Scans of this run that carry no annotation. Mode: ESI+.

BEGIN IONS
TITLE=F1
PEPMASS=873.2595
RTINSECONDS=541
59.0625 44
184.0710 69
673.6262 10
780.5499 11
785.6032 32
786.5993 82
813.5644 20
813.6045 11
814.5775 20
815.6266 11
815.6746 46
815.7010 113
823.6655 30
837.6486 20
839.6937 15
842.1248 15
870.4741 12
873.2606 999
END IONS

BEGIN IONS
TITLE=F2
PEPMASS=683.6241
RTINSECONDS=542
59.0648 303
99.0847 55
241.1964 113
293.2025 219
367.3413 175
368.3474 193
385.3490 215
386.3615 323
634.6458 46
648.6419 140
665.6624 94
665.6879 94
666.5002 189
683.6199 999
END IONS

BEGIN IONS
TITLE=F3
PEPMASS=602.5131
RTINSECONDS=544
88.1129 429
195.1212 32
212.1186 250
252.2753 31
602.5199 999
END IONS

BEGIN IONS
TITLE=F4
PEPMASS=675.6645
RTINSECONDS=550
360.3510 250
640.6234 999
675.6612 103
END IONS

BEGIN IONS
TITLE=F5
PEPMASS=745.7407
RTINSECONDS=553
88.1127 789
745.7340 999
END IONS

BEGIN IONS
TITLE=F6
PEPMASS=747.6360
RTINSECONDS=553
59.0629 270
88.1134 999
89.0756 54
89.1167 272
90.0927 101
102.1245 79
184.0729 301
185.0756 53
467.2628 48
641.6257 447
661.6648 43
665.6552 72
678.6135 44
681.6143 203
681.6417 102
687.5992 44
712.5959 45
END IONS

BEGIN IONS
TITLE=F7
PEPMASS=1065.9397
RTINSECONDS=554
149.0235 138
279.1594 75
360.3509 48
391.2835 999
408.3101 41
640.6261 705
675.6623 288
1065.9323 254
END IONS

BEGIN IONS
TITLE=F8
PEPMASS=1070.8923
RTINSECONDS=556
413.2659 955
680.6180 999
1070.8889 922
END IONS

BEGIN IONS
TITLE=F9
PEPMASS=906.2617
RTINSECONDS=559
147.0668 7
184.0728 29
207.0334 8
221.0847 30
267.0010 8
281.0516 43
295.1002 12
341.0186 46
355.0693 122
400.9843 8
415.0400 12
429.0878 176
489.0576 7
503.1074 17
577.1257 10
889.2654 7
906.2565 999
END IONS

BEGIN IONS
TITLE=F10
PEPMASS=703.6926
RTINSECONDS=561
124.9989 16
184.0739 361
640.6260 31
680.6217 48
685.5703 16
703.6902 999
END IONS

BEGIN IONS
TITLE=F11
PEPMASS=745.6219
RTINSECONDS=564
59.0625 46
88.1130 999
745.6159 708
END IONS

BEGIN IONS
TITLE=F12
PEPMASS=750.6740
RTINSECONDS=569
88.1127 183
163.0768 10
343.1511 13
360.1835 8
453.3768 7
549.4811 23
715.6544 11
750.6688 999
END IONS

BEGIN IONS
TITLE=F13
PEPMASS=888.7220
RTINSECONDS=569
277.2154 82
569.4642 55
575.5008 659
577.5134 286
589.4807 773
591.4977 468
597.4833 53
601.5163 338
603.5330 109
615.4964 603
617.5076 80
786.5806 63
787.5950 275
787.6488 54
801.6542 61
801.6719 124
853.7241 132
871.7294 999
END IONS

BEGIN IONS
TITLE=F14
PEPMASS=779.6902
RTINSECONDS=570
59.0628 98
193.0188 43
221.0489 141
222.0473 46
237.0407 64
238.0490 46
462.2898 45
473.3372 108
474.3357 115
492.3416 82
508.3368 103
726.6107 108
744.6221 999
761.6375 77
762.6206 269
END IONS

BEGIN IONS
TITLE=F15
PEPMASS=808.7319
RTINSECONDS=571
88.1125 172
146.9803 62
184.0727 618
535.3259 49
549.4874 254
577.5211 999
603.5214 52
603.5420 60
624.5094 70
625.5027 205
625.5244 290
625.5838 52
749.5051 638
749.5497 163
750.6299 172
773.6201 78
805.9741 60
808.7424 799
END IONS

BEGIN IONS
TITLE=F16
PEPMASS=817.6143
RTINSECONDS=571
59.0640 9
86.0952 8
125.0055 7
184.0734 182
185.0734 30
186.0770 20
758.5339 13
759.5643 42
759.5864 22
759.6402 8
799.6478 8
799.7037 8
800.7397 13
817.6128 999
END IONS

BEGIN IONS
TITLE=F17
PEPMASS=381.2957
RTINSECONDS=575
154.9333 54
260.9529 268
260.9701 70
381.2967 999
END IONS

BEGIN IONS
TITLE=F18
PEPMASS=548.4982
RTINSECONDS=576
107.0475 190
121.0601 49
149.0590 309
163.1104 112
167.0697 148
419.3493 510
475.4107 999
489.2516 217
507.2597 40
531.4108 278
531.4713 103
531.5024 62
548.5001 670
END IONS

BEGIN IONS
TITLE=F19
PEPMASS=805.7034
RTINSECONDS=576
59.0626 533
184.0718 679
185.0813 237
413.2699 355
414.2707 999
622.4939 708
718.5842 175
745.5229 268
746.4714 358
746.4949 179
788.7227 245
788.7734 61
END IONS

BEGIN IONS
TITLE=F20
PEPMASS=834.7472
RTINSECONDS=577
88.1128 329
184.0723 621
369.3622 65
427.3646 79
523.4312 58
523.4703 999
549.4729 80
551.5042 100
561.4403 60
575.4771 194
575.5049 616
577.5059 92
603.5142 72
603.5389 544
651.5177 369
651.5679 65
775.5112 71
817.6755 328
END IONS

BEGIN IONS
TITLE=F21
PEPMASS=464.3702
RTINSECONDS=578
74.0964 999
88.1143 235
343.0109 242
429.3541 135
429.3702 45
431.0944 90
447.3278 138
447.3588 322
END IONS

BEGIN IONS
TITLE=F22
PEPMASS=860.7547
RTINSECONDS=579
88.1128 92
549.4830 999
573.4978 55
575.5013 111
577.5114 55
587.4636 49
601.5173 227
603.5342 49
759.5508 51
802.6892 48
843.7056 172
END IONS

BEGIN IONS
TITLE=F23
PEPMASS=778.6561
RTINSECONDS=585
209.0118 42
221.0480 134
237.0433 61
461.2907 42
473.3291 133
481.4254 41
489.3138 33
491.3411 93
507.4477 38
521.4512 36
522.5089 48
577.5032 120
725.6138 33
731.5860 43
743.6176 721
761.6166 131
761.6484 38
778.6597 999
END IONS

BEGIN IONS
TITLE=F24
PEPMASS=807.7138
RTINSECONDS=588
59.0629 75
184.0745 92
493.4168 9
508.4365 19
508.5161 10
521.4359 19
548.4491 20
720.5527 6
720.5875 26
748.4878 12
748.5786 29
807.7103 999
END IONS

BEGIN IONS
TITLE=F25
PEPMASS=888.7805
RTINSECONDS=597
88.1129 75
575.4983 84
577.5164 999
615.4947 42
871.7351 176
END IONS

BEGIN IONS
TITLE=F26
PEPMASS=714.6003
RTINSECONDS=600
161.1316 43
367.3379 177
369.3497 999
385.3449 153
714.6024 367
END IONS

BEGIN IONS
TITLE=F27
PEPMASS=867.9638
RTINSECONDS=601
547.4641 999
549.4842 182
563.8022 184
564.7930 277
564.8169 415
571.4773 278
573.4797 93
576.5104 186
578.5336 93
580.5280 94
612.8666 96
END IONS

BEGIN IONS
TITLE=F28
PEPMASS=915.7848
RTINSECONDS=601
88.1131 108
89.1165 13
601.5152 21
602.5146 36
603.5298 152
604.5309 321
615.4930 16
616.5034 22
621.4835 14
898.7161 29
898.7529 65
901.6824 23
901.7237 67
915.7917 999
END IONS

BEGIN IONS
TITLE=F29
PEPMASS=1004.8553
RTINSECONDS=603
102.1284 271
944.6680 13
1004.8544 999
END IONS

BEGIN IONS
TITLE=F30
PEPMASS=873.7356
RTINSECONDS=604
184.0733 79
551.4875 68
573.4805 199
574.4878 419
575.4949 744
576.4988 999
577.5091 627
578.5134 486
579.5236 74
598.4940 208
599.4921 514
600.4983 599
601.5123 253
602.5137 267
604.5264 60
786.5954 439
838.7261 96
856.7331 945
END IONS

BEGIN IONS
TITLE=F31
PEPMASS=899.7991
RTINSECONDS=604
576.4983 43
577.5113 52
598.4866 188
599.4933 520
600.5010 776
601.5076 941
602.5133 975
603.5221 504
604.5244 398
812.6101 58
864.7360 89
882.7484 999
END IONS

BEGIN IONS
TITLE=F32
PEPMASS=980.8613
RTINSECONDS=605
102.1284 309
291.2320 18
655.4856 16
879.6968 14
963.7208 130
980.8540 999
END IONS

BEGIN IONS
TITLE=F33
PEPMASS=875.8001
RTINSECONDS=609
573.4834 48
574.4876 165
575.4933 443
576.5002 790
577.5073 999
578.5112 759
599.5037 61
600.5034 215
601.5073 522
602.5127 543
603.5220 319
604.5261 267
788.6124 49
840.7438 47
858.7500 563
END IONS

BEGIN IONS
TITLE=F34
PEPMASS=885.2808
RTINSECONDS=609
579.8215 27
580.8248 433
581.8313 227
582.8376 19
585.4821 27
587.4994 102
588.5067 26
589.5173 56
597.4868 27
599.4977 50
612.8818 213
613.8895 101
866.8217 23
867.7396 38
885.2832 999
END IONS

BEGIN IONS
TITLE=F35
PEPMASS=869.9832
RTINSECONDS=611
184.0714 277
261.2294 84
549.4896 159
565.8057 99
571.4696 324
573.4854 682
575.5002 999
597.4873 758
599.4810 153
599.5059 166
613.8965 310
768.5547 87
768.5860 87
782.5641 867
851.6810 258
851.7096 91
853.7155 478
853.7425 243
END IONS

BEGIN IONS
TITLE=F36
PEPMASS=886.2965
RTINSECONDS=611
263.2362 32
573.4821 110
575.4923 219
577.5175 90
580.8177 40
581.8338 622
582.8334 70
587.5062 32
588.5122 51
599.4951 194
601.5105 124
613.8889 310
614.8948 40
867.8235 71
886.2913 999
END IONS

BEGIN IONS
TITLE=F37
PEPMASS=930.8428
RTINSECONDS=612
88.1143 22
102.1284 300
599.4927 13
601.5170 47
625.5120 37
829.6629 22
843.7131 12
913.8614 19
930.8412 999
END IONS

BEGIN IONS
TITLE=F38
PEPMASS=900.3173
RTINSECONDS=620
575.5003 70
576.5031 135
577.5158 338
578.5212 618
579.5224 97
599.4984 448
600.5048 818
601.5150 627
602.5198 999
603.5271 280
604.5365 170
625.5153 121
626.5202 253
627.5240 62
864.7444 68
882.7585 526
883.7632 146
900.3069 171
END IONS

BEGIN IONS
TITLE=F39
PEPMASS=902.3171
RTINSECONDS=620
577.5091 28
578.5148 34
579.5248 68
580.5230 49
596.8528 41
597.8635 565
598.8616 44
600.5078 33
601.5160 137
602.5150 214
603.5275 133
604.5330 120
605.5382 28
612.8812 25
613.8887 277
627.5317 25
884.7770 41
902.3143 999
END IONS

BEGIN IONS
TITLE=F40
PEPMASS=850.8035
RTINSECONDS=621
549.4833 146
550.4896 374
551.4941 501
552.5045 411
553.5087 434
575.5001 229
576.5051 826
577.5085 999
578.5204 167
579.5223 203
604.5349 98
605.5393 144
833.7471 62
END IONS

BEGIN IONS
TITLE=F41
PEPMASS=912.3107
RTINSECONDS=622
606.8469 17
607.8491 249
608.8550 286
609.8640 228
610.8719 182
611.8784 128
612.8832 82
613.8840 38
912.3086 999
END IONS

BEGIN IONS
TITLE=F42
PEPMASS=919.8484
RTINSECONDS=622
88.1131 85
613.8884 488
614.8922 999
615.8943 150
919.8418 368
END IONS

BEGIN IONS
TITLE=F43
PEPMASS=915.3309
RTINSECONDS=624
609.8652 58
610.8701 571
611.8769 602
612.8835 389
613.8897 151
915.3264 999
END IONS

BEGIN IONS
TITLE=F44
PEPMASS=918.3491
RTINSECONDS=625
612.8833 254
613.8869 999
614.8953 261
918.3429 772
END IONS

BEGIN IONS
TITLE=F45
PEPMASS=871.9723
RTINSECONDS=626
184.0737 693
572.5717 569
573.4908 297
574.4669 180
574.5010 570
574.5886 319
575.5047 792
576.5125 176
577.5375 286
597.4813 265
598.4850 222
599.5038 955
600.5164 407
601.5262 154
784.5845 999
813.6314 269
854.7233 368
855.7180 184
END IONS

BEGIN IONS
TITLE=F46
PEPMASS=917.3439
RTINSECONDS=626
611.8777 133
612.8821 964
613.8895 679
614.8940 79
917.3383 999
END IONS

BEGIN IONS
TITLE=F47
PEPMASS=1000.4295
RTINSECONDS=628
102.1280 246
651.5179 10
894.8614 10
983.7789 11
1000.4246 999
END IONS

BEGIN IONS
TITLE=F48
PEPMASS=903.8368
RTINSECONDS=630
577.5090 44
578.5186 63
579.5208 85
580.5261 53
600.5041 48
601.5113 206
602.5172 499
603.5237 909
604.5294 999
605.5372 547
606.5411 437
629.5419 74
630.5423 94
868.7661 54
886.7784 350
END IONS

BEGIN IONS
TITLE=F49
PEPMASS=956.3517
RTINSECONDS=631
59.0622 79
81.0766 8
88.1154 10
100.1151 8
102.1287 15
575.4908 10
578.5183 35
601.5150 41
602.5128 5
602.5335 5
604.5098 5
605.5391 21
632.6299 11
654.5344 27
681.5674 11
896.6962 25
938.8992 13
956.3582 999
END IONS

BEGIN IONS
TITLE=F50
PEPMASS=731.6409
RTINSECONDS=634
59.0632 395
184.0735 133
731.6404 999
END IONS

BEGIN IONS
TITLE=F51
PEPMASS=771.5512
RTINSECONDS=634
343.1938 709
361.2065 49
369.3534 238
403.2179 33
771.5574 999
END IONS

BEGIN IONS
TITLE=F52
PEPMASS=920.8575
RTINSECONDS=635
88.1132 197
265.2465 11
575.4968 23
577.5089 97
579.5317 24
603.5259 82
613.8802 22
614.8898 88
615.8981 95
616.9020 13
859.7621 9
876.8047 10
903.8849 14
903.9188 9
920.8553 999
END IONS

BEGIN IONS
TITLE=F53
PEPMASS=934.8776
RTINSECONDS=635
88.1144 14
102.1281 254
629.9246 15
931.8829 12
934.8664 999
END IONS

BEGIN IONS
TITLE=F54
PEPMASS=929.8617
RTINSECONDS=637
601.5148 224
602.5189 371
603.5321 166
604.5355 333
606.5500 51
627.5284 51
628.5245 54
629.5441 547
630.5505 999
631.5613 197
632.5659 409
656.5694 65
912.8031 313
END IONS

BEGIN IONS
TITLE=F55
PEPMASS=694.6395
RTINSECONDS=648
369.3507 390
370.3541 999
371.3571 599
579.5334 381
694.6385 636
END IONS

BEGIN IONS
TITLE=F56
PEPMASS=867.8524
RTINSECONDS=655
579.5322 552
580.5347 999
END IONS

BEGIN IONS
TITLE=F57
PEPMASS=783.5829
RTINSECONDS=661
124.9984 57
135.1199 56
184.0733 868
185.0779 178
313.2024 64
355.2173 101
369.3521 999
723.5276 66
723.5679 493
741.5696 95
END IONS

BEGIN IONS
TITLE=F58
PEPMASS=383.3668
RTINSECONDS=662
135.1188 40
147.1158 28
161.1310 191
189.1672 32
201.1655 33
299.2695 80
383.3690 999
END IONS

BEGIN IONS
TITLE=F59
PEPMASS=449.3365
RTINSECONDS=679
59.0622 408
102.1270 31
388.9316 20
449.3387 999
END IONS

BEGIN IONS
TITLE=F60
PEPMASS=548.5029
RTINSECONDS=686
88.1115 77
102.1260 73
107.0506 134
149.0593 539
163.1117 79
167.0711 394
317.1046 87
345.2081 43
419.3507 999
451.3736 56
468.3730 198
475.4160 996
489.2548 293
507.2439 59
531.3624 75
531.4070 230
531.4548 125
548.5043 556
END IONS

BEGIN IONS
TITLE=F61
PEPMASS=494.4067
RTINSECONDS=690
60.0883 43
102.1275 999
103.1328 432
421.2357 69
477.3099 103
494.4073 359
END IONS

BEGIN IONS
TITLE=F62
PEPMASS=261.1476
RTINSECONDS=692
98.9761 999
99.9806 180
140.0011 254
141.0034 128
142.0342 83
158.0135 95
158.9946 44
159.0323 187
159.9991 116
160.0325 504
177.0157 84
201.0697 179
220.0590 56
226.1782 114
242.9754 143
END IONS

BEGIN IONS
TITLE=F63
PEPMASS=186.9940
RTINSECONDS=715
54.9377 41
98.9765 42
104.9925 999
110.9566 41
115.0553 42
127.9541 196
145.9649 51
169.0828 68
169.9653 229
186.9940 301
END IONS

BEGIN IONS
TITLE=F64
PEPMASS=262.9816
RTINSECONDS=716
82.9985 66
101.0098 229
101.9486 98
104.9931 541
119.0188 46
142.9722 53
143.0185 176
143.0345 74
143.0559 265
159.0677 50
161.0353 62
161.0662 64
180.9751 59
203.0768 136
203.1135 208
220.9690 45
220.9775 56
262.9823 999
END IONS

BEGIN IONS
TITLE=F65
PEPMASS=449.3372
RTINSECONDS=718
59.0625 999
405.0311 55
449.3382 993
END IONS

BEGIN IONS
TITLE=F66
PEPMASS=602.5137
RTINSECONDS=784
88.1127 740
212.1170 395
525.2241 58
602.5089 999
END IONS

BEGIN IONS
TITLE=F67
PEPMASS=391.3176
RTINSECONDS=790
149.0233 999
167.0338 126
279.1589 64
END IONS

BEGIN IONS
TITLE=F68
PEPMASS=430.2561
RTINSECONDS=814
88.1127 999
165.0913 172
166.0947 88
333.2988 133
384.3271 44
END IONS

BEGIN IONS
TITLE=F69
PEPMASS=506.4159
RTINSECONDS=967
88.1133 381
102.1270 57
116.1433 999
506.4174 356
END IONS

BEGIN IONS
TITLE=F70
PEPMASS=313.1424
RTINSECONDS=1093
91.0564 686
121.0262 46
149.0233 999
205.0838 364
234.8858 53
313.1433 450
END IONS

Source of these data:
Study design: Lipidomics of retinal exudates in Coats disease, comparing subretinal fluid and cyst/blood-derived material with plasma from patients and a control. Pooled plasma, lipid standards and experiment pools serve as quality and reference samples.
This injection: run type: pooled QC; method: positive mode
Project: Metabolomics Workbench ST000669 - GNPS - Characterization of Retinal Exudates in Coats Disease - lipid profile
Tags: Metabolomics Workbench, ST000669, MS analysis
